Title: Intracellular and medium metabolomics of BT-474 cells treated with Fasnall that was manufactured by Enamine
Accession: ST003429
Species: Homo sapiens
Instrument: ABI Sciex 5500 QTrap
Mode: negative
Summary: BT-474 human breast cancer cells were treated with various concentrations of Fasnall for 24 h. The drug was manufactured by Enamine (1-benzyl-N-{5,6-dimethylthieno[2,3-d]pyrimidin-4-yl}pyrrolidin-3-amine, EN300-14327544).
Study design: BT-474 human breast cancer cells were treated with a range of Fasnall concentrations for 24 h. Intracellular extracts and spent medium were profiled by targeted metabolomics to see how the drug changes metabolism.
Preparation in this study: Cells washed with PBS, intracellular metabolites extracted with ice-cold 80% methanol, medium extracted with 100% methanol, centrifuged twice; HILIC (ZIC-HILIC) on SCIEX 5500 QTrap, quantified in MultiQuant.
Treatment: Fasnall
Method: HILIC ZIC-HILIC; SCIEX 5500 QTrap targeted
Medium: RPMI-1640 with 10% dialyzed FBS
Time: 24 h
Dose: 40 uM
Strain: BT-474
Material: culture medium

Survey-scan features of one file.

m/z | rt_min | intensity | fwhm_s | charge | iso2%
269.249 | 0.77 | 3.0e3 | 6 | - | -
255.230 | 1.34 | 2.1e5 | 24 | - | -
253.217 | 1.37 | 3.0e4 | 12 | - | -
269.249 | 1.37 | 1.6e4 | 14 | - | -
227.202 | 1.40 | 6.6e3 | 28 | - | -
93.035 | 1.41 | 3.6e3 | 8 | - | -
78.960 | 1.53 | 6.2e2 | 7 | - | -
78.960 | 1.53 | 3.1e2 | 12 | - | -
93.035 | 1.74 | 2.3e6 | 6 | - | -
195.045 | 1.74 | 1.4e6 | 6 | - | -
78.960 | 2.10 | 4.6e2 | 7 | - | -
93.035 | 2.46 | 1.6e5 | 11 | - | -
195.045 | 2.46 | 9.9e4 | 12 | - | -
88.052 | 2.65 | 1.0e5 | 9 | - | -
73.030 | 2.68 | 6.6e4 | 10 | - | -
93.035 | 2.80 | 1.4e3 | 8 | - | -
71.014 | 3.25 | 9.5e5 | 13 | - | -
87.009 | 3.25 | 6.3e5 | 13 | - | -
73.030 | 3.25 | 1.2e5 | 17 | - | -
88.052 | 3.27 | 3.7e4 | 14 | - | -
147.045 | 3.79 | 1.1e6 | 11 | - | -
44.998 | 3.84 | 8.0e5 | 120 | - | -
78.960 | 4.06 | 5.6e2 | 5 | - | -
78.960 | 4.11 | 3.1e2 | 4 | - | -
87.009 | 4.15 | 9.8e2 | 4 | - | -
78.960 | 4.31 | 4.3e2 | 6 | - | -
78.960 | 4.43 | 2.3e2 | 6 | - | -
78.960 | 4.47 | 3.7e2 | 4 | - | -
78.960 | 4.48 | 3.7e2 | 8 | - | -
408.011 | 4.61 | 2.7e2 | 7 | - | -
408.011 | 4.68 | 4.7e2 | 6 | - | -
408.011 | 4.74 | 2.0e2 | 6 | - | -
78.960 | 4.78 | 3.1e2 | 5 | - | -
78.960 | 4.81 | 1.8e3 | 4 | - | -
87.009 | 5.01 | 2.2e4 | 8 | - | -
78.960 | 5.03 | 4.3e2 | 3 | - | -
78.960 | 5.07 | 7.4e2 | 3 | - | -
78.960 | 5.24 | 6.9e2 | 4 | - | -
408.011 | 5.33 | 1.2e2 | 16 | - | -
78.960 | 5.41 | 1.1e3 | 4 | - | -
78.960 | 5.49 | 6.9e2 | 7 | - | -
79.957 | 5.53 | 1.2e3 | 4 | - | -
78.960 | 5.61 | 6.9e2 | 4 | - | -
78.960 | 5.70 | 5.1e2 | 4 | - | -
78.960 | 5.76 | 5.1e2 | 7 | - | -
120.012 | 5.79 | 5.1e4 | 4 | - | -
408.011 | 5.81 | 1.0e2 | 10 | - | -
78.960 | 5.90 | 4.1e2 | 5 | - | -
79.957 | 5.99 | 1.8e3 | 6 | - | -
78.960 | 6.18 | 4.1e2 | 7 | - | -
88.040 | 6.19 | 5.9e4 | 6 | - | -
78.960 | 6.29 | 4.1e2 | 9 | - | -
128.035 | 6.36 | 3.2e6 | 9 | - | -
88.040 | 6.36 | 3.8e5 | 4 | - | -
102.056 | 6.38 | 8.7e6 | 9 | - | -
79.957 | 6.45 | 8.8e5 | 9 | - | -
120.012 | 6.45 | 5.1e4 | 4 | - | -
78.960 | 6.52 | 5.0e2 | 4 | - | -
99.009 | 6.53 | 2.6e3 | 20 | - | -
88.040 | 6.56 | 2.8e6 | 9 | - | -
78.960 | 6.58 | 4.0e2 | 10 | - | -
115.004 | 6.60 | 1.1e6 | 9 | - | -
88.040 | 6.62 | 4.4e6 | 11 | - | -
78.960 | 6.65 | 5.0e2 | 7 | - | -
115.004 | 6.69 | 8.7e5 | 5 | - | -
87.009 | 6.69 | 5.2e3 | 15 | - | -
115.004 | 6.76 | 1.1e5 | 4 | - | -
73.033 | 6.89 | 5.5e4 | 10 | - | -
99.009 | 6.89 | 8.9e3 | 8 | - | -
74.007 | 7.22 | 1.0e6 | 10 | - | -
120.012 | 7.24 | 3.5e6 | 10 | - | -
79.957 | 7.24 | 1.8e3 | 9 | - | -
78.960 | 7.36 | 1.2e3 | 8 | - | -
115.004 | 7.45 | 3.3e5 | 9 | - | -
71.014 | 7.45 | 1.1e5 | 11 | - | -
120.012 | 7.60 | 3.9e4 | 5 | - | -
78.960 | 7.78 | 8.6e2 | 16 | - | -
71.014 | 8.19 | 5.6e4 | 30 | - | -
111.009 | 8.28 | 3.6e4 | 46 | - | -
173.009 | 8.28 | 3.8e3 | 39 | - | -
115.004 | 8.62 | 8.2e3 | 7 | - | -
111.009 | 8.64 | 3.9e4 | 45 | - | -
173.009 | 8.64 | 4.0e3 | 106 | - | -
131.083 | 12.89 | 4.4e6 | 18 | - | -
156.078 | 12.89 | 2.9e5 | 18 | - | -
